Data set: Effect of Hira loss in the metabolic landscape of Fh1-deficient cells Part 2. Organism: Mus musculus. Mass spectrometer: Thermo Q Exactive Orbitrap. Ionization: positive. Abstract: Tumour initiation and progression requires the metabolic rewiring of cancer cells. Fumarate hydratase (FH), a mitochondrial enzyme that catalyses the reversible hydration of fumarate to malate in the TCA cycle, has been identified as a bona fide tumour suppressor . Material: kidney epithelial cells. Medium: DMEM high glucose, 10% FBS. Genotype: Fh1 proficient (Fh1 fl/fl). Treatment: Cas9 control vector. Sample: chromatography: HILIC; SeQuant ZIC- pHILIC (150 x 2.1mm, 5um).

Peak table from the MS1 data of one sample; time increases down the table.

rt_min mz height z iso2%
0.20 88.076 5.4e5 - -
0.20 104.107 1.2e5 - -
0.22 98.984 5.4e5 - -
0.28 212.063 1.2e5 - -
0.50 212.065 1.2e5 - -
0.54 98.984 5.3e5 - -
0.69 88.076 5.5e5 - -
0.69 98.984 5.1e5 - -
0.69 461.139 1.5e5 - -
0.79 146.980 2.0e5 - -
0.79 275.103 1.5e5 - -
0.92 98.984 5.8e5 - -
0.94 88.076 5.1e5 - -
0.99 144.982 4.1e5 - -
0.99 212.106 2.7e5 - -
1.07 427.154 1.4e5 - -
1.16 814.558 1.3e6 1 -
1.16 838.556 1.3e6 1 -
1.16 836.543 8.3e5 - -
1.16 878.573 7.0e5 - -
1.16 339.289 6.3e5 - -
1.16 627.534 4.8e5 - -
1.16 876.555 4.2e5 - -
1.16 577.518 4.1e5 - -
1.16 887.564 3.5e5 - -
1.16 842.588 2.7e5 - -
1.18 760.510 1.1e6 1 -
1.18 812.543 9.2e5 - -
1.18 84.507 9.1e5 - -
1.18 880.587 6.0e5 1 -
1.18 734.495 5.1e5 - -
1.18 735.498 4.7e5 - -
1.18 852.556 4.3e5 - -
1.18 700.487 4.1e5 - -
1.18 736.512 4.0e5 - -
1.18 744.510 3.8e5 - -
1.20 816.589 1.2e6 1 -
1.20 794.565 1.1e6 1 -
1.20 774.542 1.1e6 1 -
1.20 680.479 1.0e6 1 -
1.20 780.589 9.9e5 1 -
1.20 776.554 9.7e5 1 -
1.20 609.400 9.2e5 2 -
1.20 618.400 8.0e5 - -
1.20 722.508 7.6e5 - -
1.20 854.572 7.2e5 1 -
1.20 738.505 7.0e5 - -
1.20 689.454 7.0e5 2 -
1.20 733.485 7.0e5 2 -
1.20 538.163 6.0e5 - -
1.20 690.458 5.4e5 - -
1.20 705.449 5.4e5 1 -
1.20 833.064 5.3e5 - -
1.20 492.324 5.0e5 - -
1.20 663.452 4.4e5 - -
1.20 859.601 4.4e5 - -
1.20 825.618 3.7e5 - -
1.22 740.521 1.4e6 1 -
1.22 754.572 1.4e6 1 -
1.22 785.508 1.2e6 2 -
1.22 860.616 9.1e5 1 -
1.22 125.000 6.8e5 - -
1.22 755.494 5.9e5 - -
1.22 745.011 5.9e5 - -
1.22 669.420 5.9e5 - -
1.22 825.654 5.7e5 - -
1.22 86.952 5.0e5 - -
1.22 565.374 5.0e5 - -
1.22 425.363 4.9e5 - -
1.22 811.051 4.6e5 - -
1.22 90.066 4.4e5 - -
1.22 851.543 4.3e5 - -
1.22 826.628 4.0e5 - -
1.22 645.429 4.0e5 - -
1.22 673.458 3.9e5 - -
1.22 82.955 3.8e5 - -
1.22 868.639 3.4e5 - -
1.22 87.287 2.6e5 - -
1.22 89.841 2.6e5 - -
1.22 87.285 2.2e5 - -
1.24 494.347 1.4e6 - -
1.24 502.316 1.3e6 - -
1.24 800.614 1.3e6 1 30
1.24 675.439 1.3e6 2 -
1.24 98.984 1.2e6 - -
1.24 764.557 1.1e6 - -
1.24 87.398 1.1e6 - -
1.24 84.620 1.1e6 - -
1.24 690.506 9.5e5 1 -
1.24 537.166 8.5e5 - -
1.24 84.395 8.4e5 - -
1.24 502.373 8.3e5 - -
1.24 546.400 8.3e5 - -
1.24 862.629 7.8e5 1 -
1.24 81.504 7.8e5 - -
1.24 820.582 7.0e5 1 -
1.24 822.597 6.7e5 1 -
1.24 811.667 6.4e5 - -
1.24 84.619 6.0e5 - -
1.24 113.132 6.0e5 - -
1.24 874.571 5.7e5 - -
1.24 610.184 5.7e5 - -
1.24 84.061 5.4e5 - -
1.24 89.842 5.2e5 - -
1.24 664.457 5.1e5 - -
1.24 87.509 5.1e5 - -
1.24 769.508 3.8e5 - -
1.24 611.183 3.8e5 - -
1.24 87.174 3.7e5 - -
1.24 78.278 3.7e5 - -
1.24 793.556 3.6e5 - -
1.24 71.084 3.5e5 - -
1.24 71.084 3.5e5 - -
1.24 86.950 3.3e5 - -
1.24 84.059 2.7e5 - -
1.24 478.352 2.4e5 - -
1.24 623.416 2.3e5 - -
1.24 183.137 2.3e5 - -
1.24 82.953 2.2e5 - -
1.24 87.063 2.1e5 - -
1.26 653.426 1.4e6 2 -
1.26 84.396 1.3e6 - -
1.26 81.506 1.2e6 - -
1.26 81.170 1.2e6 - -
1.26 824.614 9.6e5 - -
1.26 778.573 8.9e5 1 -
1.26 87.511 8.6e5 - -
1.26 692.521 7.8e5 1 -
1.26 742.490 7.4e5 - -
1.26 711.468 7.4e5 - -
1.26 738.949 7.3e5 - -
1.26 81.169 7.1e5 - -
1.26 167.034 7.1e5 - -
1.26 87.176 6.8e5 - -
1.26 752.520 6.7e5 - -
1.26 631.915 6.6e5 - -
1.26 829.531 6.4e5 2 -
1.26 587.387 6.4e5 2 -
1.26 78.280 6.3e5 - -
1.26 726.506 6.0e5 - -
1.26 664.527 5.4e5 - -
1.26 688.527 5.4e5 - -
1.26 678.475 5.3e5 - -
1.26 485.289 5.2e5 - -
1.26 729.590 5.1e5 - -
1.26 700.525 5.0e5 - -
1.26 261.148 4.9e5 - -
1.26 738.540 4.6e5 - -
1.26 714.506 4.6e5 - -
1.26 79.841 4.0e5 - -
1.26 619.403 3.7e5 - -
1.26 482.405 3.7e5 - -
1.26 82.732 3.0e5 - -
1.26 394.316 2.4e5 - -
1.26 89.617 2.0e5 - -
1.26 82.731 2.0e5 - -
1.26 212.090 2.0e5 - -
1.26 699.470 1.9e5 - -
1.28 689.558 1.1e6 - -
1.28 714.542 9.0e5 1 -
1.28 856.583 6.7e5 - -
1.28 590.425 6.6e5 - -
1.28 807.516 5.6e5 2 -
1.28 81.282 5.3e5 - -
1.28 634.452 5.3e5 - -
1.28 760.462 4.7e5 - -
1.28 667.442 4.6e5 - -
1.30 458.347 1.3e6 1 -
1.30 676.491 1.2e6 1 -
1.30 824.650 8.2e5 - -
1.30 650.438 7.7e5 - -
1.30 792.552 7.1e5 - -
1.30 443.272 6.0e5 2 -
1.30 563.346 5.4e5 - -
1.30 267.172 5.2e5 - -
1.30 765.560 4.9e5 - -
1.30 813.681 4.5e5 - -
1.30 830.571 4.5e5 - -
1.30 361.270 4.5e5 - -
1.30 526.432 4.0e5 - -
1.30 79.840 2.0e5 - -
1.32 436.400 1.4e6 1 -
1.32 716.435 1.3e6 2 -
1.32 738.447 8.5e5 - -
1.32 328.211 8.5e5 - -
1.32 518.819 7.3e5 - -
1.32 121.028 5.5e5 - -
1.32 370.295 5.2e5 - -
1.32 613.359 4.6e5 - -
1.32 394.293 3.8e5 - -
1.32 260.167 3.4e5 - -
1.34 417.357 1.3e6 - -
1.34 414.321 1.1e6 - -
1.34 311.186 9.3e5 - -
1.34 496.304 8.7e5 - -
1.34 421.259 7.7e5 - -
1.34 419.373 5.5e5 - -
1.34 394.353 5.2e5 - -
1.34 368.316 4.0e5 - -
1.34 525.305 3.3e5 - -
